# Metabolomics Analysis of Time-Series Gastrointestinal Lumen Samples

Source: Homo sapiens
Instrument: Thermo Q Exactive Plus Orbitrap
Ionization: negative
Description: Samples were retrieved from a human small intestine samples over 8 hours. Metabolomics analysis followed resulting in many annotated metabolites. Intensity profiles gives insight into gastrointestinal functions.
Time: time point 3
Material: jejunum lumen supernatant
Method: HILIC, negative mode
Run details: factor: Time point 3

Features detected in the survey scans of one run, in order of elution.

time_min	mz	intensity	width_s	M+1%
4.18	61.9868	4.5e5	4	-
4.19	116.9269	4.7e5	1	-
4.19	98.9375	1.4e5	3	-
4.19	73.0279	3.7e5	3	-
4.19	101.9321	3.4e5	2	-
4.20	101.9321	3.2e5	2	-
4.20	122.9740	7.5e4	2	-
4.21	112.9839	4.8e5	2	-
4.22	92.9263	9.1e4	18	-
4.22	116.9192	1.7e5	4	9
4.22	116.9269	4.7e5	1	-
4.22	89.0228	4.4e5	2	-
4.22	73.0279	1.2e5	4	-
4.22	113.9246	8.1e4	26	-
4.23	235.0712	7.6e4	6	-
4.23	98.9375	1.3e5	2	-
4.24	112.9840	4.7e5	3	-
4.26	101.9321	3.0e5	2	-
4.26	98.9375	1.2e5	1	-
4.27	99.9241	9.7e4	34	-
4.27	116.9269	4.7e5	1	-
4.27	116.0238	1.1e5	3	-
4.28	132.8662	4.0e5	6	-
4.28	84.0075	1.9e5	8	-
4.28	116.9192	1.7e5	3	-
4.28	162.8375	1.5e5	27	-
4.28	85.0027	7.9e4	8	-
4.28	75.0071	8.0e4	6	-
4.28	122.9740	8.0e4	1	-
4.29	98.9375	1.1e5	1	-
4.29	116.9269	4.7e5	6	-
4.30	101.9321	2.9e5	2	-
4.31	132.8662	4.3e5	2	-
4.31	61.9868	5.1e5	11	-
4.31	165.0177	1.5e5	15	13
4.31	98.9375	1.1e5	1	-
4.32	121.0278	8.3e4	66	-
4.32	248.9207	7.6e4	23	-
4.32	75.0071	7.9e4	11	-
4.33	484.1266	1.2e5	7	-
4.33	185.0207	8.6e4	6	-
4.33	112.9839	4.5e5	10	-
4.34	134.8934	9.8e4	1	-
4.35	116.9192	1.4e5	4	-
4.38	65.0129	2.3e5	15	4
4.38	162.8375	1.9e5	9	-
4.38	134.8930	1.3e5	5	-
4.38	84.0075	1.2e5	2	-
4.40	255.8211	2.4e5	36	-
4.40	116.9269	3.9e5	4	-
4.40	116.9192	1.2e5	3	-
4.40	259.8151	7.9e4	34	-
4.40	140.9844	1.2e5	19	-
4.41	257.8181	2.2e5	34	-
4.41	243.0763	3.6e5	6	15
4.43	197.8065	6.4e5	15	-
4.43	199.8036	2.8e5	14	3
4.43	160.8404	2.1e5	20	-
4.43	115.0191	1.2e5	5	-
4.43	480.2771	8.7e4	5	35
4.43	195.8094	4.7e5	14	-
4.43	183.9985	1.1e5	7	-
4.43	98.9375	9.6e4	5	-
4.44	136.8615	1.5e5	132	-
4.45	116.9269	3.9e5	3	-
4.45	61.9868	4.0e5	3	-
4.45	116.0238	1.0e5	1	-
4.47	61.9868	3.7e5	5	-
4.47	84.0075	1.1e5	1	-
4.47	134.8930	9.2e4	14	-
4.47	484.2821	2.8e5	6	29
4.47	101.9321	2.1e5	1	-
4.47	511.3005	1.7e5	6	27
4.47	116.0238	9.9e4	2	-
4.48	132.8662	5.0e5	11	-
4.48	116.9192	9.3e4	7	-
4.49	101.9321	2.0e5	9	-
4.49	644.3648	1.3e5	3	41
4.49	144.9218	4.7e5	3	-
4.49	391.1107	8.2e4	3	19
4.49	381.9844	7.9e4	4	21
4.49	65.0129	2.5e5	5	-
4.51	213.7826	2.2e5	2	-
4.51	238.0763	1.8e5	5	26
4.51	215.7801	1.5e5	2	-
4.51	211.7849	1.1e5	2	-
4.51	178.8137	3.8e5	2	-
4.51	176.8158	2.2e5	2	-
4.51	180.8114	1.6e5	2	-
4.52	241.7568	2.8e5	3	-
4.52	259.7303	2.7e5	3	-
4.52	257.7325	2.7e5	3	-
4.52	243.7540	1.6e5	3	-
4.52	239.7592	1.5e5	3	-
4.52	261.7282	1.2e5	2	-
4.52	206.7877	1.1e5	3	-
4.52	183.0145	1.1e5	5	-
4.52	204.7900	8.2e4	3	-
4.53	274.9776	2.5e5	4	8
4.53	283.7088	1.4e5	7	-
4.53	98.9375	9.1e4	16	-
4.54	144.9218	4.1e5	5	-
4.54	285.7065	3.3e5	7	-
4.54	287.7041	2.7e5	8	-
4.54	289.7016	1.0e5	7	-
4.54	329.6560	4.1e5	6	-
4.54	333.6515	2.1e5	6	-
4.55	331.6538	4.3e5	6	-
4.55	226.7596	1.8e5	7	-
4.55	327.6583	1.2e5	6	-
4.56	126.9207	1.4e5	4	-
4.57	178.8426	5.2e5	5	-
4.57	180.8406	4.7e5	5	-
4.57	182.8234	4.2e5	5	-
4.57	265.8513	2.9e5	6	-
4.57	243.7643	2.2e5	5	-
4.57	207.8975	1.9e5	4	-
4.57	177.8680	1.7e5	3	-
4.57	292.6895	1.5e5	5	23
4.57	124.9227	1.1e5	5	-
4.57	241.7661	1.0e5	5	-
4.57	233.9305	8.9e4	5	-
4.57	375.6033	5.2e5	4	1
4.57	220.7655	4.7e5	7	-
4.57	158.8434	4.1e5	4	-
4.57	162.8394	4.0e5	4	-
4.57	205.8995	4.0e5	4	-
4.57	373.6054	3.3e5	5	-
4.57	267.8493	2.5e5	6	14
4.57	389.6672	2.2e5	4	-
4.57	65.0129	2.2e5	5	-
4.57	184.8214	1.9e5	5	-
4.57	203.9015	1.9e5	4	-
4.57	245.7623	1.2e5	4	-
4.57	371.6077	1.0e5	4	-
4.57	179.8660	9.7e4	3	-
4.57	307.6761	8.8e4	6	-
4.57	175.8701	8.4e4	4	-
4.57	332.8815	7.8e4	4	-
4.57	223.8592	7.5e4	7	-
4.57	379.5992	7.4e4	4	-
4.58	294.6873	4.7e5	5	10
4.58	391.6650	2.1e5	4	9
4.58	180.8255	2.1e5	5	-
4.58	300.6820	9.8e4	4	-
4.58	387.6693	8.9e4	4	-
4.58	218.8948	8.1e4	4	-
4.58	305.6780	4.6e5	6	-
4.58	298.6841	2.7e5	4	-
4.58	299.6839	2.2e5	6	-
4.58	87.0071	8.4e4	13	-
4.59	345.7175	2.2e5	6	-
4.59	347.7152	1.6e5	6	-
4.59	116.0238	1.3e5	19	-
4.59	343.7198	1.0e5	6	-
4.60	250.7377	2.6e5	7	-
4.60	531.2534	1.3e5	7	28
4.61	252.7354	1.8e5	7	-
4.61	301.7684	1.6e5	9	10
4.61	492.3313	1.3e5	6	33
4.61	248.7398	1.1e5	7	-
4.61	144.9218	4.0e5	5	-
4.61	112.9839	3.6e5	2	-
4.61	65.0129	2.0e5	3	-
4.62	255.7346	1.1e5	4	-
4.62	116.9269	3.3e5	1	-
4.62	257.7325	3.3e5	4	-
4.62	259.7304	3.1e5	4	-
4.62	115.0192	2.8e5	3	-
4.62	261.7282	1.2e5	4	-
4.62	299.7707	1.1e5	6	-
4.62	208.7850	9.1e4	4	-
4.63	241.7568	2.5e5	4	-
4.63	206.7877	1.9e5	4	-
4.63	132.8662	1.8e5	1	-
4.63	243.7541	1.5e5	4	-
4.63	204.7901	1.4e5	4	-
4.63	239.7592	1.3e5	4	-
4.63	140.9843	9.6e4	3	-
4.64	178.8137	4.4e5	5	-
4.64	176.8158	2.7e5	5	-
4.64	180.8114	1.9e5	5	-
4.65	115.9191	5.6e5	3	-
4.65	213.7826	2.5e5	5	-
4.65	215.7802	1.7e5	5	-
4.65	211.7849	1.3e5	5	-
4.65	140.9844	1.0e5	6	-
4.66	116.9269	4.0e5	2	-
4.66	65.0129	2.0e5	2	-
4.67	115.9191	5.9e5	1	-
4.67	80.9152	5.6e5	1	-
4.67	112.9840	4.2e5	3	-
4.67	132.8662	4.4e5	2	-
4.67	101.9321	1.7e5	3	-
4.68	112.9840	4.2e5	4	-
4.69	78.9173	2.9e5	2	-
4.69	144.9218	3.7e5	7	-
4.69	242.0520	2.0e5	6	10
4.69	84.0075	1.1e5	8	-
4.70	221.9016	1.2e5	8	-
